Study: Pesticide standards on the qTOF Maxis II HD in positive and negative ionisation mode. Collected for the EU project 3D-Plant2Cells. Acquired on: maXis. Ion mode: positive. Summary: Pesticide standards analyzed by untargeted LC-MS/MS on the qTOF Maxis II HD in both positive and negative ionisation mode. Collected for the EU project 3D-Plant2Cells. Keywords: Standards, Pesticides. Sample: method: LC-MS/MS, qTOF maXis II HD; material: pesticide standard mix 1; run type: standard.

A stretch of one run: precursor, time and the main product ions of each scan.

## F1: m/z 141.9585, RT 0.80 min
136.9547(22)|124.9833(64)|118.9438(14)|113.9652(8)|112.0158(100)|109.9893(6)|98.0018(7)|97.9690(14)|97.0086(5)|94.0058(13)|90.9476(25)|90.9191(5)|78.9930(19)

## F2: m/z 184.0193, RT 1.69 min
174.9785(6)|142.9933(100)|142.9654(8)|142.0097(7)|141.9780(4)|128.9798(14)|126.9670(5)|124.9818(27)|117.9846(7)|116.9734(6)|114.9664(3)|113.0003(62)|112.0155(23)|110.9646(9)|108.9580(4)|98.9719(6)|97.9712(9)|97.0061(3)

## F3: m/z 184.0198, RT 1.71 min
177.9787(2)|174.9787(4)|142.9925(100)|142.0075(5)|128.9757(16)|124.9834(21)|116.9709(7)|114.9667(4)|114.0034(3)|113.0002(40)|112.0157(31)|110.9669(3)|97.9684(6)|94.9896(8)|94.0052(3)|92.9025(3)|78.9933(8)

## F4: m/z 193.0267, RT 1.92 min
182.0037(5)|164.9873(2)|152.9673(4)|150.9323(2)|138.0961(2)|135.0449(11)|135.0027(3)|127.0883(2)|127.0158(100)|119.9662(3)|116.9653(3)|113.0012(10)|110.9117(2)|107.0501(16)|105.0437(3)|100.9458(2)|90.9494(4)|72.9371(5)

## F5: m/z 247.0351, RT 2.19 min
247.0370(100)|230.9969(5)|219.0026(6)|198.9646(5)|170.0257(5)|164.9631(18)|152.9592(14)|148.9989(5)|142.9941(10)|136.9155(6)|134.9933(6)|134.9529(6)|131.0762(6)|128.9808(6)|124.9824(10)|124.0829(8)|102.9332(5)|93.0144(6)

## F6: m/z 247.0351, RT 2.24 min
247.0360(100)|236.9980(2)|218.9924(6)|200.9811(6)|198.9679(6)|188.9840(3)|184.9727(3)|184.9156(2)|182.9763(5)|170.9725(16)|156.9563(5)|152.9635(2)|142.9912(14)|131.0022(3)|127.0139(4)|124.9814(13)|124.0033(3)|116.0273(2)

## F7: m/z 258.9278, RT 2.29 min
258.9288(4)|222.9516(9)|220.9551(4)|128.0199(2)|127.0159(100)|109.0053(15)|97.0053(2)|93.0104(4)|84.9419(11)|82.9445(5)|78.9938(14)

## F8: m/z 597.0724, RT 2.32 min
312.0283(3)|311.0351(7)|310.0322(100)|146.0640(21)|118.0323(12)|86.0598(2)

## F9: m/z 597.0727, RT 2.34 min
312.0277(3)|311.0345(7)|310.0320(100)|146.0638(23)|118.0325(14)|86.0601(3)

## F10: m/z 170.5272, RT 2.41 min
165.9672(4)|164.9616(7)|152.9171(4)|142.9931(73)|134.9508(6)|128.9780(4)|127.0159(18)|124.9822(100)|124.9142(4)|119.0251(3)|116.9606(4)|105.0698(3)|102.9241(9)|101.9646(4)|88.9525(4)|88.9107(5)|78.9925(29)

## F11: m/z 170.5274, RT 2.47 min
164.9664(7)|159.0531(4)|152.9642(18)|145.0229(4)|142.9929(59)|130.0111(3)|127.0181(21)|125.9620(4)|124.9828(100)|110.9769(4)|102.9266(5)|97.0033(9)|93.0116(6)|92.9951(3)|78.9964(22)|78.9779(7)

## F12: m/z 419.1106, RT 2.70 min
419.1133(100)|347.0898(19)|287.0921(3)|275.0551(4)|274.9357(2)|274.0535(49)|254.2007(3)|247.0387(6)|241.9176(2)|229.0837(3)|175.9991(2)|146.0638(23)|145.0650(13)|119.0334(4)|118.0320(43)|90.0379(8)|87.0259(4)|86.0601(3)

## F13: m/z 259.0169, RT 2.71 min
226.9877(6)|223.0478(6)|184.9897(5)|167.0248(10)|166.9795(3)|149.0119(16)|134.9978(2)|131.0010(20)|129.0202(2)|128.0216(3)|127.0162(100)|113.0000(7)|109.0059(3)|72.9838(9)

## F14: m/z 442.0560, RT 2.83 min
442.0562(100)|414.0330(8)|370.0341(22)|348.0724(24)|300.0715(6)|299.9771(6)|297.0009(22)|241.0447(6)|179.0231(5)|155.0152(12)|148.0540(7)|146.0636(52)|145.0635(11)|118.0322(60)|118.0042(6)|87.0250(13)|86.0607(10)|74.8855(6)

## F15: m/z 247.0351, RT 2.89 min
247.0351(100)|237.0448(30)|229.2354(22)|228.2313(38)|168.9017(12)|155.0589(14)|132.9636(18)|128.0332(21)|127.0152(13)|126.0443(13)|115.9991(13)|106.0853(30)|101.0766(12)|100.9957(12)|95.8692(13)|88.0765(54)|80.0102(13)|70.0642(27)

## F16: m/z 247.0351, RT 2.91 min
247.0336(100)|229.2330(18)|228.2408(24)|218.9998(10)|188.9382(9)|162.9788(9)|157.9978(11)|149.0129(12)|146.0643(19)|145.0670(21)|144.0573(10)|140.9971(11)|134.0975(9)|128.9850(14)|119.1081(9)|106.0814(29)|105.0477(14)|98.9772(12)

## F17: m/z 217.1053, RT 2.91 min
217.1061(100)|171.0303(1)|166.9403(1)|161.0419(2)|157.9852(1)|155.0613(28)|150.9798(2)|149.0122(3)|145.0650(24)|133.0768(2)|131.0009(1)|128.0275(1)|127.0536(4)|126.0442(3)|122.0426(2)|117.0716(10)|115.0520(5)|74.9291(2)

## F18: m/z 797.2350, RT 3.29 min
428.1252(2)|412.1136(13)|411.1177(15)|410.1156(100)

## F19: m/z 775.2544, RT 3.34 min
390.1306(13)|389.1363(16)|388.1331(100)|303.0616(14)|302.0671(14)|301.0640(93)|273.0685(7)|165.0553(28)|138.9952(6)|114.0550(4)

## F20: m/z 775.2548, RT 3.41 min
589.9780(3)|390.1347(7)|390.0891(3)|389.1367(10)|388.1334(73)|388.0626(3)|303.0578(13)|302.0661(22)|301.0630(100)|277.7881(2)|273.0671(15)|258.0393(3)|166.0573(6)|165.0546(33)|165.0096(3)|138.9937(5)|114.0560(5)|70.0285(3)

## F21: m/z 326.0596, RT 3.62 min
326.0590(100)|306.7018(6)|293.7171(6)|285.9823(6)|284.0106(74)|270.9795(6)|252.9772(16)|244.9956(8)|237.9491(8)|229.0418(6)|199.0184(5)|157.0979(6)|147.1206(7)|137.0180(7)|118.0294(7)|116.0423(7)|85.1056(6)

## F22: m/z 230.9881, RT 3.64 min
230.9897(10)|216.9719(16)|198.9603(4)|166.9915(6)|157.0055(4)|155.0466(2)|154.9706(6)|153.9573(3)|138.9914(3)|137.0350(2)|137.0046(16)|136.0002(6)|124.9850(4)|122.0327(3)|121.0295(100)|111.0458(5)|109.0094(8)|101.1017(3)

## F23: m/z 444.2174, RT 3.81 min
444.2207(61)|358.1542(15)|357.1501(100)|329.1533(9)|314.1332(5)|298.1383(7)|283.1128(6)|271.1122(4)|196.0828(4)|195.0813(29)|181.1032(4)|167.0846(7)|166.0612(4)|165.0555(81)|155.0740(4)|152.0615(4)|114.0573(8)|70.0291(4)

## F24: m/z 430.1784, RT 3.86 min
430.1787(7)|413.2740(5)|375.1170(9)|374.1178(76)|289.0454(7)|288.0508(9)|287.0486(100)|259.0522(10)|255.0229(30)|228.0280(5)|227.0252(19)|224.0830(6)|220.0530(19)|201.0262(7)|199.0315(24)|151.0399(44)|138.9947(11)|114.0545(6)

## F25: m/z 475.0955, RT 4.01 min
475.0981(100)|434.0536(8)|433.0507(55)|392.0063(2)|391.0033(21)|385.0485(2)|342.9977(2)|313.0281(5)|270.9803(9)|253.9709(2)|252.9705(18)|230.9876(3)|222.9780(3)|203.0684(5)|200.9940(1)|161.0215(3)|150.9586(1)|143.0123(2)

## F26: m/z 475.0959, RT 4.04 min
475.0979(100)|434.0536(9)|433.0508(57)|392.0107(2)|391.0029(20)|385.0451(2)|342.9981(3)|313.0283(4)|270.9801(10)|253.9741(1)|252.9710(22)|230.9880(2)|222.9781(2)|203.0681(5)|200.9949(1)|161.0213(4)|150.9596(2)|143.0102(2)

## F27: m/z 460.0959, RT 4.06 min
460.0986(100)|419.0533(4)|418.0520(29)|401.0223(2)|385.0610(1)|384.0609(7)|375.9997(2)|342.0159(6)|280.0190(1)|255.9843(2)|238.9559(3)|237.9708(26)|221.9950(2)|215.9897(5)|204.0712(2)|203.0695(10)|161.0237(2)|121.0292(2)

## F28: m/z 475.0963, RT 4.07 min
475.0979(100)|434.0535(9)|433.0509(62)|392.0058(3)|391.0026(24)|385.0477(2)|343.0002(3)|313.0293(4)|270.9816(10)|253.9742(2)|252.9702(25)|230.9887(3)|222.9772(4)|203.0689(6)|200.9965(1)|161.0219(5)|150.9600(4)|143.0113(3)

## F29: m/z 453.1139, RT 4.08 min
304.0103(5)|303.0065(56)|231.9910(7)|230.9888(100)|219.0063(6)|201.9989(3)|200.9957(48)|182.9846(5)|157.0054(9)|138.9942(4)|122.0326(2)|121.0289(51)

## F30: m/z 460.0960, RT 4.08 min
460.0979(100)|419.0560(4)|418.0497(29)|384.0621(9)|376.0000(4)|342.0168(9)|281.0052(2)|280.0164(2)|240.0036(2)|238.9530(4)|238.9366(4)|237.9718(25)|221.9914(6)|216.9739(3)|215.9919(5)|203.0676(11)|143.0145(2)|121.0284(7)
